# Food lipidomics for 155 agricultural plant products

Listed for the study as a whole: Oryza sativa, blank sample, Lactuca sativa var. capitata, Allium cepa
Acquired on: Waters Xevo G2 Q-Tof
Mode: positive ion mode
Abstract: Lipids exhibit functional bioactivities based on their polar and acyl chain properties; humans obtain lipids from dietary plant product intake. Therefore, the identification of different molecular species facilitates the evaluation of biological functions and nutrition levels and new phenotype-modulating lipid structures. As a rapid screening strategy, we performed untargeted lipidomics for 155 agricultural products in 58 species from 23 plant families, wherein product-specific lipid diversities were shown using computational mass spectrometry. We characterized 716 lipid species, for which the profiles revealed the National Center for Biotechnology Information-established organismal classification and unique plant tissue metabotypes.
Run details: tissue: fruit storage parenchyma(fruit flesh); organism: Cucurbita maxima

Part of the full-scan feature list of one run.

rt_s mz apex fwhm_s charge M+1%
3 144.979 1.3e3 2 - -
3 215.019 2.9e2 2 - -
4 190.955 7.7e2 3 - -
6 147.931 1.1e3 11 - -
6 171.146 3.3e2 3 - -
7 188.962 6.0e2 2 - -
7 182.984 6.1e2 9 - -
8 155.976 4.2e2 4 - -
9 188.953 4.7e2 2 - -
9 146.980 6.8e2 7 - -
10 129.103 3.8e2 3 - -
10 190.954 7.4e2 3 - -
10 149.020 3.0e2 4 - -
11 171.146 4.6e2 2 - -
11 239.141 2.9e2 2 - -
12 155.972 5.1e2 3 - -
13 146.977 6.9e2 3 - -
14 290.093 3.7e2 3 - -
15 352.046 1.5e3 4 - -
15 205.106 1.3e3 5 - -
16 163.056 1.5e3 6 - -
16 275.108 9.9e2 7 - -
16 314.088 9.6e2 6 - -
16 150.077 7.1e2 4 - -
16 140.069 6.0e2 3 - -
16 136.061 5.9e2 8 - -
16 407.160 5.3e2 6 - -
16 293.083 3.4e2 4 - -
16 279.126 2.9e2 6 - -
17 465.151 1.3e3 5 - -
17 175.119 1.3e3 6 - -
17 188.072 8.2e2 4 - -
17 279.094 6.6e2 6 - -
17 307.086 6.1e2 5 - -
17 147.928 3.8e2 7 - -
17 344.228 3.7e2 5 - -
17 173.080 3.5e2 7 - -
17 139.050 3.5e2 6 - -
18 179.114 8.3e2 6 - -
18 132.101 7.3e2 4 - -
18 166.082 5.9e2 6 - -
18 493.221 5.0e2 4 - -
18 247.132 5.0e2 6 - -
18 265.145 4.3e2 8 - -
18 163.112 4.3e2 4 - -
18 445.189 3.5e2 6 - -
18 165.088 3.3e2 7 - -
18 257.167 3.1e2 7 - -
18 267.147 3.0e2 10 - -
18 129.102 2.9e2 7 - -
19 207.139 1.4e3 6 - -
19 239.129 1.2e3 5 - -
19 183.100 6.2e2 5 - -
19 393.219 4.9e2 5 - -
19 332.133 4.1e2 9 - -
19 172.131 4.0e2 6 - -
19 130.053 3.2e2 7 - -
20 191.143 1.1e3 7 - -
20 214.144 1.0e3 5 - -
20 135.118 1.0e3 6 - -
20 406.246 3.4e2 8 - -
20 137.092 3.1e2 8 - -
20 189.125 3.0e2 7 - -
21 155.106 5.3e2 7 - -
21 253.134 4.9e2 5 - -
21 241.142 4.4e2 7 - -
21 123.082 3.8e2 9 - -
21 163.130 3.4e2 4 - -
21 277.121 3.1e2 8 - -
21 167.107 7.0e2 7 - -
21 267.159 3.6e2 5 - -
22 239.123 7.1e2 3 - -
22 171.149 5.1e2 8 - -
22 205.121 4.0e2 9 - -
22 149.095 3.7e2 4 - -
22 289.187 8.1e2 5 - -
22 273.184 6.3e2 5 - -
22 255.169 5.8e2 5 - -
22 319.187 4.5e2 7 - -
23 220.132 1.2e3 5 - -
23 226.157 3.8e2 7 - -
23 249.146 3.5e2 4 - -
24 182.982 6.8e2 5 - -
24 249.151 4.4e2 3 - -
24 303.194 3.8e2 5 - -
24 241.148 3.6e2 2 - -
24 127.113 3.5e2 2 - -
24 147.084 3.3e2 3 - -
24 135.077 3.0e2 1 - -
24 146.981 2.8e2 3 - -
24 181.123 9.1e2 9 - -
24 289.181 8.2e2 6 1 31
24 235.171 3.9e2 2 - -
24 228.194 2.9e2 3 - -
25 149.934 5.8e2 2 - -
25 205.146 5.6e2 2 - -
25 137.097 3.7e2 8 - -
25 171.149 3.9e2 3 - -
25 263.165 4.2e2 2 - -
25 167.103 3.7e2 2 - -
26 220.135 8.3e2 6 - -
26 170.129 6.2e2 5 1 13
26 279.157 4.4e2 3 - -
26 221.149 3.3e2 3 - -
26 233.154 4.2e2 6 - -
26 188.955 7.1e2 2 - -
27 149.024 5.6e2 3 - -
27 175.142 4.0e2 2 - -
27 139.046 3.1e2 2 - -
27 182.985 7.5e2 15 - -
27 197.123 5.8e2 1 - -
27 190.958 7.8e2 7 - -
28 255.159 7.1e2 2 - -
28 155.973 6.7e2 2 - -
28 181.121 6.2e2 5 - -
28 177.055 3.1e2 5 - -
28 273.188 1.2e3 2 - -
28 237.152 6.7e2 2 - -
28 167.109 2.8e2 2 - -
29 235.161 4.4e2 2 - -
29 196.998 9.4e2 2 - -
29 139.080 3.0e2 2 - -
29 188.958 7.1e2 9 - -
29 197.114 6.0e2 3 - -
29 171.144 3.3e2 2 - -
29 293.208 3.0e2 5 - -
30 215.141 3.8e2 3 - -
30 289.179 9.6e2 4 - -
30 199.148 3.8e2 1 - -
30 146.982 5.5e2 2 - -
30 182.988 5.2e2 3 - -
30 177.127 3.3e2 2 - -
30 193.126 3.2e2 1 - -
31 292.197 1.5e3 6 - -
31 273.185 1.1e3 3 1 27
31 155.975 4.6e2 3 - -
31 173.133 4.4e2 3 - -
32 239.178 4.3e2 2 - -
32 135.079 4.4e2 2 - -
32 225.153 5.9e2 3 - -
32 211.134 5.7e2 5 - -
32 190.952 4.1e2 2 - -
32 171.140 3.3e2 3 - -
32 191.144 3.1e2 6 - -
33 255.160 8.8e2 3 - -
33 181.119 4.7e2 2 - -
33 249.205 1.3e3 3 - -
33 258.195 4.1e2 3 - -
33 234.156 1.1e3 5 - -
33 170.125 4.2e2 2 - -
33 118.086 3.6e2 3 - -
33 213.167 3.2e2 1 - -
33 149.020 3.2e2 2 - -
33 215.135 3.5e2 2 - -
34 274.195 3.6e2 3 - -
34 237.147 2.9e2 2 - -
34 190.957 8.5e2 3 - -
34 225.150 4.5e2 3 - -
35 187.150 4.9e2 2 - -
35 135.081 4.4e2 2 - -
35 171.150 3.9e2 3 - -
35 183.129 2.9e2 1 - -
35 289.180 6.1e2 2 - -
35 199.144 6.0e2 2 - -
35 173.126 4.2e2 2 - -
35 193.122 3.8e2 4 - -
35 211.138 3.1e2 2 - -
35 273.183 1.5e3 6 1 16
35 255.175 3.0e2 2 - -
35 225.146 3.4e2 6 - -
35 249.187 3.0e2 2 - -
36 157.102 2.9e2 3 - -
36 175.149 4.5e2 2 - -
36 258.196 4.2e2 1 - -
37 199.151 3.5e2 2 - -
37 173.157 3.0e2 5 - -
37 213.163 4.1e2 3 - -
37 135.076 3.3e2 7 - -
37 170.130 6.5e2 3 - -
38 274.271 3.5e2 2 - -
38 118.084 4.7e2 2 - -
39 188.955 4.3e2 2 - -
39 181.124 3.8e2 1 - -
39 275.196 1.3e3 2 - -
39 273.187 6.4e2 2 - -
39 135.083 3.1e2 2 - -
39 149.022 3.1e2 5 - -
40 171.147 2.9e2 4 - -
40 215.023 4.8e2 3 - -
40 146.980 6.4e2 11 - -
41 275.199 1.1e3 5 - -
41 147.931 9.3e2 18 - -
41 190.959 6.0e2 3 - -
41 196.998 9.6e2 6 - -
41 181.124 3.4e2 2 - -
43 197.001 9.3e2 11 - -
43 288.288 5.4e2 3 - -
43 190.954 1.1e3 2 - -
44 317.212 3.3e2 4 - -
44 391.283 3.1e2 2 - -
